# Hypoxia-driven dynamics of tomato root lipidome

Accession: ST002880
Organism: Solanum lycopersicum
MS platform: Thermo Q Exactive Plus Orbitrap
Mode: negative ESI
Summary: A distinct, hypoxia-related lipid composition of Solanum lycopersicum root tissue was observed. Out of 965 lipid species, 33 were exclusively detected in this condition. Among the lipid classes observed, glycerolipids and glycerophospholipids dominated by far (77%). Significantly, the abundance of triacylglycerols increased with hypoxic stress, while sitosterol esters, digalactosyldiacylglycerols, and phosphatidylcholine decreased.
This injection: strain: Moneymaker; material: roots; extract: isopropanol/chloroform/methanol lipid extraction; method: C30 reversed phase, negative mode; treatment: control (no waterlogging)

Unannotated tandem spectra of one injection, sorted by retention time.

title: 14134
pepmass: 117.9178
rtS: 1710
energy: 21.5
71.024, 110
99.924, 1000
100.924, 138
117.918, 270

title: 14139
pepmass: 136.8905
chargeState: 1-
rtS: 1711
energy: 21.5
83.898, 23
93.033, 135
93.044, 91
136.890, 1000

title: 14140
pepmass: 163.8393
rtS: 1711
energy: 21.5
163.022, 31
163.075, 32
163.839, 1000
163.888, 169
164.033, 39
164.071, 32

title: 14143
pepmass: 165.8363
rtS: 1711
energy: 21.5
71.021, 100
71.025, 61
164.164, 32
165.836, 1000

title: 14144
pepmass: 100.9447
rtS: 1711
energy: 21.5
69.946, 276
100.945, 1000

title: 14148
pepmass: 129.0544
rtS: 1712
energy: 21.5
61.987, 911
73.967, 398
85.028, 1000

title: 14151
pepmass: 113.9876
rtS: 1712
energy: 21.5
59.049, 50
68.994, 1000
69.998, 793
70.956, 76
97.930, 53
113.987, 167

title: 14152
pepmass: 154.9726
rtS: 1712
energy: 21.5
58.990, 111
60.986, 277
68.994, 185
112.984, 1000

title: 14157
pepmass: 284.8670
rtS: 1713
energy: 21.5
112.984, 222
158.890, 80
252.877, 1000

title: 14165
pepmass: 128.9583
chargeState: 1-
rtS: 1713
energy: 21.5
71.022, 353
71.029, 1000
71.032, 698
85.028, 805
99.924, 358
101.023, 383
104.859, 298

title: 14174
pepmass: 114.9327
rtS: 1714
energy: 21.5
68.994, 793
95.036, 33
97.930, 141
99.924, 402
114.933, 1000

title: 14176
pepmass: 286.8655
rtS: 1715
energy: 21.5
69.925, 288
69.929, 64
112.984, 76
160.888, 90
254.875, 1000

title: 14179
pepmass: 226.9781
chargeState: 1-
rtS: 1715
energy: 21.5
68.994, 81
112.984, 1000

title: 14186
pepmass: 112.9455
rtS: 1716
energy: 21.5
68.994, 1000

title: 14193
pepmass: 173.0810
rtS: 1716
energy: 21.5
61.987, 149
71.025, 105
71.030, 179
71.033, 123
78.953, 157
82.937, 62
111.080, 627
112.984, 196
128.880, 111
129.878, 318
131.996, 71
173.081, 1000

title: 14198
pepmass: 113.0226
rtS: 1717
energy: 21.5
68.994, 1000

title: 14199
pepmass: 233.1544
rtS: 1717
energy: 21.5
83.049, 20
112.984, 84
137.004, 22
138.999, 236
159.893, 21
188.942, 73
200.939, 43
201.940, 59
211.769, 18
233.154, 1000

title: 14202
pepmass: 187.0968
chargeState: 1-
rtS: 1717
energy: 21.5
125.096, 336
142.897, 223
143.898, 209
144.922, 49
158.892, 275
159.893, 255
187.097, 1000

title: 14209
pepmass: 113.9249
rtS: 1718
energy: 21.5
59.048, 52
68.994, 1000
69.946, 93
69.950, 81
69.998, 853
113.925, 378

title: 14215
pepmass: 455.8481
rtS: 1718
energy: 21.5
71.024, 74
71.031, 202
71.034, 97
108.938, 56
112.984, 120
203.087, 55
225.886, 84
260.724, 58
319.873, 1000

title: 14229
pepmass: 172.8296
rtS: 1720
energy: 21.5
72.096, 23
76.957, 46
78.953, 89
111.080, 251
112.984, 136
129.878, 73
172.830, 1000

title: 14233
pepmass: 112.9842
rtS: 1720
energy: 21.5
68.994, 1000
112.984, 97

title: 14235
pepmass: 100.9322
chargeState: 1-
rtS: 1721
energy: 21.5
57.033, 21
100.932, 1000

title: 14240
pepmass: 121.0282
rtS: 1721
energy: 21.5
61.987, 39
84.049, 31
91.078, 28
94.028, 29
121.028, 1000

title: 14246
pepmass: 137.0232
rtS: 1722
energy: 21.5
80.874, 143
93.033, 1000
93.044, 553
137.023, 980

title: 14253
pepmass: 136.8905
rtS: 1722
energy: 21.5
69.944, 60
69.948, 218
93.033, 121
93.044, 94
94.981, 23
125.969, 21
136.891, 1000

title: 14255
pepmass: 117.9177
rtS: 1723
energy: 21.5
99.924, 1000
100.924, 140
117.918, 319

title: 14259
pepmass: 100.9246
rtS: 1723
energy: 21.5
99.924, 333
100.924, 454
100.932, 1000
100.945, 539

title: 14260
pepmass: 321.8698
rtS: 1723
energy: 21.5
101.138, 57
112.985, 81
198.136, 63
227.862, 89
227.883, 1000
321.870, 729

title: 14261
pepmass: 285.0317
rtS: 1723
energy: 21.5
71.021, 58
71.026, 51
112.984, 261
158.890, 110
252.877, 1000

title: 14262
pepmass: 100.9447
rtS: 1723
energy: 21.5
70.951, 168
100.945, 1000

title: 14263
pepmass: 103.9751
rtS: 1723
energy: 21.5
61.987, 1000
71.027, 409
71.031, 418
99.057, 119

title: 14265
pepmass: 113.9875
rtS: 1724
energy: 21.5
59.049, 47
68.994, 1000
69.998, 906
113.988, 189

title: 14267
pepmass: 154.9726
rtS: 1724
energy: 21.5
58.990, 127
60.986, 235
68.994, 179
112.984, 1000

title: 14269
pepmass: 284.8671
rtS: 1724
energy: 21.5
112.984, 157
158.889, 93
252.877, 1000
284.867, 57

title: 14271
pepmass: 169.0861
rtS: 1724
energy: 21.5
56.970, 40
71.049, 140
71.054, 153
83.049, 74
125.058, 44
125.096, 1000
134.864, 125
169.086, 353

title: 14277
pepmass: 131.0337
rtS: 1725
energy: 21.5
74.882, 185
85.064, 342
87.044, 979
99.924, 542
113.925, 1000
131.034, 465

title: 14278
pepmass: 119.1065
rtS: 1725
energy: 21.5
61.987, 616
100.924, 1000
101.923, 311

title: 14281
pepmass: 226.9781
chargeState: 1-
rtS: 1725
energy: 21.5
68.994, 76
112.984, 1000

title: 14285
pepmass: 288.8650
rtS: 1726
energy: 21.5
162.887, 117
256.875, 1000
288.864, 45

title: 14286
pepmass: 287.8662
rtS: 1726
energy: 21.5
161.888, 86
255.876, 1000

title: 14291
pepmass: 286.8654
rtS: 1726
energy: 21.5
112.984, 75
160.888, 81
254.875, 1000
254.902, 49
255.876, 59

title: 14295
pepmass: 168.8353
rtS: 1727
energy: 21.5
71.023, 45
71.029, 158
71.033, 85
71.049, 62
71.998, 38
78.108, 34
125.059, 44
125.096, 844
134.864, 55
165.035, 43
168.835, 1000

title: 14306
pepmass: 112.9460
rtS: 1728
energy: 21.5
68.994, 1000

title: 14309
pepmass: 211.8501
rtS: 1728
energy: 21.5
118.923, 438
153.959, 42
179.859, 1000
180.858, 535
211.849, 169

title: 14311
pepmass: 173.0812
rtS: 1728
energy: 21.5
59.012, 115
61.987, 170
71.028, 239
71.032, 158
71.036, 68
76.957, 137
78.953, 224
89.023, 75
106.130, 62
111.080, 437
112.984, 385
122.160, 64
128.881, 72
129.878, 464
156.894, 79
173.081, 1000

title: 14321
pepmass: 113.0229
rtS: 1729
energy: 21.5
68.994, 1000

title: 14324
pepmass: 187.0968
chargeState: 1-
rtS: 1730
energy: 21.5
52.982, 32
53.980, 31
70.030, 358
90.901, 33
99.924, 55
100.932, 67
115.919, 97
125.096, 375
127.096, 36
142.897, 276
143.898, 290
144.922, 52
158.892, 414
159.893, 456
169.085, 37
187.097, 1000

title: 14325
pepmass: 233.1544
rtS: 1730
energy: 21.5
50.053, 18
78.974, 18
112.984, 119
127.063, 21
137.003, 21
138.999, 333
176.942, 20
188.942, 50
200.939, 57
201.878, 22
201.941, 74
233.154, 1000

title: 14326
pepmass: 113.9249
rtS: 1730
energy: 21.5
59.049, 41
68.994, 1000
69.998, 854
113.925, 333

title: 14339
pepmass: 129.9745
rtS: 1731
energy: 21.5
61.987, 1000
77.014, 135
87.044, 258
112.077, 124
113.925, 325

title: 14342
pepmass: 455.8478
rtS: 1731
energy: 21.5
225.885, 80
251.884, 53
319.873, 1000

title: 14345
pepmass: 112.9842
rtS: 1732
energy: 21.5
68.994, 1000
112.984, 103

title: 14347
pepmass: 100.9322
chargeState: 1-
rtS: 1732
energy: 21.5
62.936, 17
100.932, 1000

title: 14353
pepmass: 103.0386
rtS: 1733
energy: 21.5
57.033, 1000
59.049, 234
61.987, 206
103.039, 283

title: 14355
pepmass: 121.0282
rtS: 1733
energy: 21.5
61.776, 24
63.300, 27
67.779, 26
69.843, 283
92.017, 23
121.028, 1000

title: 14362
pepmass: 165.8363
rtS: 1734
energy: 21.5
83.941, 29
137.902, 30
165.836, 1000

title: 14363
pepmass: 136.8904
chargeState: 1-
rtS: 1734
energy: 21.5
93.033, 100
93.044, 74
101.102, 17
136.890, 1000

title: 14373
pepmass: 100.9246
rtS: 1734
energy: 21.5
99.924, 275
100.925, 493
100.932, 1000
100.945, 559

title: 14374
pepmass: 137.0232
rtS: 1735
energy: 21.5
93.033, 736
93.044, 539
137.023, 1000

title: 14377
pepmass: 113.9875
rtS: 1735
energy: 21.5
59.049, 51
68.994, 1000
69.998, 918
70.957, 84
97.930, 47
113.988, 225

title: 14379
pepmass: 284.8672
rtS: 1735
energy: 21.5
112.984, 183
158.890, 104
252.877, 1000

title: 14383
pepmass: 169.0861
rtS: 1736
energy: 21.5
71.049, 87
125.060, 49
125.096, 1000
134.864, 119
143.181, 40
169.086, 389

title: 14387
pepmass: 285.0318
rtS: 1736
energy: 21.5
112.984, 205
158.890, 86
252.877, 1000
252.904, 42

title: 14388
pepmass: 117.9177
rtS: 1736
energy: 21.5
99.924, 1000
100.924, 133
117.918, 227

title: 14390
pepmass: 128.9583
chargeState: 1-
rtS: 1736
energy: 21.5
66.089, 245
85.028, 1000
125.047, 240

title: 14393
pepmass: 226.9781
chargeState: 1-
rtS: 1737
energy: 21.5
68.994, 77
112.984, 1000

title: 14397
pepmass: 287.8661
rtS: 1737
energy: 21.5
161.889, 98
193.816, 47
255.876, 1000

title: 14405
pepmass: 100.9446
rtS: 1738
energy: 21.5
99.924, 315
100.924, 467
100.932, 1000
100.945, 586

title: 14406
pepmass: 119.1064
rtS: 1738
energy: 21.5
61.987, 466
73.094, 244
100.924, 1000
101.923, 797
110.046, 233

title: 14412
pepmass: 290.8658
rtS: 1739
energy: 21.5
70.042, 48
164.888, 95
258.876, 1000

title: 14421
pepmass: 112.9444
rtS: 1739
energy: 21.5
68.994, 1000

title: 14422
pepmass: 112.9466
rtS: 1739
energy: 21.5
68.994, 1000

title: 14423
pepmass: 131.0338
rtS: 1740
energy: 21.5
57.906, 205
71.024, 284
71.030, 750
71.033, 374
74.953, 221
85.064, 528
87.044, 1000
99.924, 745
113.925, 889
131.033, 571
